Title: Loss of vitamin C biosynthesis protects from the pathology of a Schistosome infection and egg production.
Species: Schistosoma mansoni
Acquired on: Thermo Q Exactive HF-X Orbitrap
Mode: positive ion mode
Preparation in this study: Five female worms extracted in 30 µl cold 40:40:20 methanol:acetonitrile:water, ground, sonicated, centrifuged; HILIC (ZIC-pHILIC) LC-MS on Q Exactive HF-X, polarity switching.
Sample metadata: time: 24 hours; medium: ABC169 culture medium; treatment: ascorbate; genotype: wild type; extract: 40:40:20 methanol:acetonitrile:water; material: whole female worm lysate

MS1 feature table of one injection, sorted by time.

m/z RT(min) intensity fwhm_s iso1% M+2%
385.164 1.12 2.1e6 6 - -
167.143 1.12 2.1e6 6 - -
696.524 1.12 2.1e6 12 - -
185.117 1.12 2.1e6 5 - -
537.165 1.12 2.0e6 5 - -
420.200 1.12 2.0e6 15 - -
223.169 1.12 2.0e6 5 - -
468.389 1.12 1.9e6 12 - -
409.161 1.12 1.9e6 5 - -
424.362 1.12 1.9e6 11 - -
496.419 1.12 1.9e6 10 - -
346.221 1.12 1.8e6 11 - -
210.112 1.12 1.8e6 15 - -
512.415 1.12 1.8e6 8 - -
302.196 1.12 1.7e6 9 - -
590.425 1.12 1.7e6 7 - -
540.446 1.12 1.7e6 12 - -
444.330 1.12 1.7e6 10 - -
740.551 1.12 1.6e6 11 - -
484.383 1.12 1.5e6 10 - -
135.080 1.12 1.5e6 16 - -
271.154 1.12 1.4e6 6 - -
313.273 1.12 1.4e6 10 - -
251.163 1.12 1.4e6 10 - -
295.226 1.12 1.4e6 6 - -
225.184 1.12 1.4e6 7 - -
502.372 1.12 1.4e6 8 - -
446.237 1.12 1.4e6 8 - -
600.467 1.12 1.3e6 10 - -
175.111 1.12 1.3e6 10 - -
613.369 1.12 1.3e6 8 - -
253.143 1.12 1.3e6 11 - -
310.310 1.12 1.3e6 11 - -
369.169 1.12 1.3e6 8 - -
468.440 1.12 1.2e6 9 - -
452.393 1.12 1.2e6 8 - -
680.478 1.12 1.2e6 11 - -
377.190 1.12 1.2e6 8 - -
311.221 1.12 1.1e6 8 - -
357.237 1.12 1.0e6 11 - -
267.195 1.12 1.0e6 9 - -
644.493 1.12 1.0e6 8 - -
373.177 1.12 9.8e5 5 - -
153.127 1.12 9.7e5 17 - -
418.243 1.12 9.5e5 6 - -
356.279 1.12 8.9e5 8 - -
276.180 1.12 8.9e5 7 - -
145.122 1.12 8.1e5 6 - -
794.604 1.14 2.2e6 11 53 -
854.567 1.14 2.2e6 9 70 -
199.132 1.14 2.0e6 9 - -
546.399 1.14 1.8e6 9 - -
193.122 1.14 1.6e6 9 - -
86.950 1.14 1.6e6 6 - -
165.127 1.14 1.6e6 10 - -
139.075 1.14 1.6e6 15 - -
207.137 1.14 1.5e6 11 - -
191.142 1.14 1.4e6 10 - -
111.044 1.14 1.3e6 15 - -
311.294 1.14 1.3e6 10 - -
227.127 1.14 1.3e6 15 - -
297.242 1.14 1.2e6 8 - -
147.116 1.14 1.2e6 6 - -
519.317 1.14 1.1e6 6 - -
171.101 1.14 8.6e5 8 - -
403.174 1.16 2.2e6 14 - -
226.216 1.16 2.2e6 15 - -
151.111 1.16 2.0e6 12 - -
828.549 1.16 1.7e6 8 - -
115.039 1.16 1.6e6 17 - -
328.211 1.16 1.6e6 9 - -
882.600 1.16 1.5e6 11 67 -
769.591 1.16 1.5e6 9 - -
209.117 1.16 1.4e6 8 - -
358.185 1.16 1.4e6 7 - -
239.164 1.16 1.4e6 7 - -
618.404 1.16 1.3e6 12 - -
390.248 1.16 1.3e6 10 - -
226.143 1.16 1.2e6 8 - -
584.472 1.16 1.0e6 11 - -
586.378 1.16 1.0e6 6 - -
125.059 1.16 9.3e5 11 - -
249.112 1.16 8.2e5 11 - -
241.179 1.16 8.1e5 10 - -
826.593 1.16 8.0e5 7 - -
628.498 1.16 7.8e5 6 - -
230.174 1.17 2.8e6 14 - -
155.106 1.17 2.6e6 15 - -
367.165 1.17 2.3e6 11 - -
244.227 1.17 2.1e6 15 - -
127.123 1.17 2.0e6 10 - -
574.378 1.17 2.0e6 8 - -
388.232 1.17 1.9e6 9 - -
556.441 1.17 1.9e6 11 - -
857.585 1.17 1.8e6 9 - -
766.534 1.17 1.8e6 10 - -
79.052 1.17 1.8e6 11 - -
724.526 1.17 1.8e6 9 - -
73.065 1.17 1.7e6 12 - -
299.161 1.17 1.7e6 9 - -
472.309 1.17 1.7e6 11 - -
274.164 1.17 1.6e6 16 - -
714.424 1.17 1.6e6 7 - -
169.122 1.17 1.5e6 12 - -
469.325 1.17 1.5e6 10 - -
393.285 1.17 1.5e6 9 - -
822.599 1.17 1.5e6 15 - -
103.075 1.17 1.5e6 10 - -
485.322 1.17 1.5e6 10 - -
79.052 1.17 1.3e6 11 - -
766.573 1.17 1.3e6 10 - -
341.149 1.17 1.3e6 17 - -
678.476 1.17 1.2e6 10 - -
796.538 1.17 1.2e6 9 - -
722.504 1.17 1.2e6 8 - -
261.109 1.17 9.9e5 7 - -
773.587 1.17 7.9e5 8 - -
215.127 1.17 6.4e5 8 - -
183.101 1.19 2.2e6 17 - -
207.159 1.19 2.0e6 9 - -
262.164 1.19 1.8e6 7 - -
258.169 1.19 1.7e6 10 - -
237.148 1.19 1.5e6 11 - -
886.630 1.19 1.4e6 10 57 -
320.206 1.19 1.3e6 7 - -
133.101 1.19 1.2e6 12 - -
798.564 1.19 1.1e6 8 - -
211.168 1.19 7.7e5 8 - -
169.085 1.21 2.7e6 10 - -
98.984 1.21 2.3e6 12 - -
627.532 1.21 2.2e6 6 - -
316.225 1.21 2.1e6 8 - -
332.206 1.21 2.0e6 12 - -
228.195 1.21 2.0e6 10 - -
179.106 1.21 1.8e6 11 - -
344.206 1.21 1.7e6 11 - -
795.572 1.21 1.6e6 11 - -
183.137 1.21 1.6e6 12 - -
200.128 1.21 1.5e6 14 - -
814.631 1.21 1.4e6 6 - -
718.573 1.21 1.4e6 9 - -
419.169 1.21 1.4e6 14 - -
221.153 1.21 1.3e6 8 - -
792.588 1.21 1.3e6 16 - -
441.412 1.21 1.1e6 10 - -
884.613 1.21 1.0e6 5 - -
87.062 1.21 8.9e5 10 - -
163.111 1.21 8.6e5 9 - -
756.552 1.23 2.8e6 12 46 -
202.107 1.23 2.8e6 9 - -
772.619 1.23 2.4e6 15 - -
401.158 1.23 2.3e6 12 - -
127.075 1.23 2.1e6 15 - -
820.583 1.23 1.4e6 12 - -
197.153 1.23 1.4e6 11 - -
120.044 1.23 1.2e6 9 - -
154.122 1.23 1.0e6 6 - -
272.149 1.23 9.7e5 9 - -
272.185 1.25 2.7e6 8 - -
141.090 1.25 2.0e6 15 - -
113.096 1.25 2.0e6 16 - -
153.091 1.25 2.0e6 15 - -
170.153 1.25 1.8e6 7 - -
770.603 1.25 1.7e6 11 - -
792.551 1.25 1.7e6 10 - -
774.597 1.25 1.5e6 8 - -
781.620 1.25 1.4e6 8 - -
184.133 1.25 1.3e6 5 - -
100.075 1.25 1.2e6 10 - -
106.065 1.25 1.1e6 9 - -
823.602 1.25 8.8e5 10 - -
675.542 1.27 2.4e6 7 - -
755.606 1.27 2.3e6 6 - -
608.383 1.27 2.3e6 6 - -
180.101 1.27 2.2e6 6 - -
200.164 1.27 2.0e6 7 - -
167.083 1.27 2.0e6 8 - -
772.582 1.27 1.8e6 12 - -
254.247 1.27 1.8e6 12 - -
646.399 1.27 1.4e6 6 - -
300.469 1.27 1.4e6 16 - -
214.143 1.27 1.3e6 10 - -
840.572 1.27 1.2e6 12 - -
622.406 1.27 1.2e6 5 - -
188.128 1.27 1.1e6 8 - -
77.878 1.27 1.1e6 9 - -
285.123 1.27 9.7e5 15 - -
77.867 1.27 8.1e5 17 - -
225.401 1.29 2.8e6 10 - -
198.148 1.29 2.7e6 6 - -
166.046 1.29 2.7e6 9 - -
244.154 1.29 2.6e6 9 - -
144.101 1.29 2.4e6 7 - -
247.165 1.29 2.3e6 7 - -
428.372 1.29 2.2e6 3 - -
217.133 1.29 2.1e6 6 - -
198.185 1.29 1.8e6 15 - -
166.094 1.29 1.7e6 10 - -
166.127 1.29 1.6e6 7 - -
453.208 1.29 1.6e6 5 - -
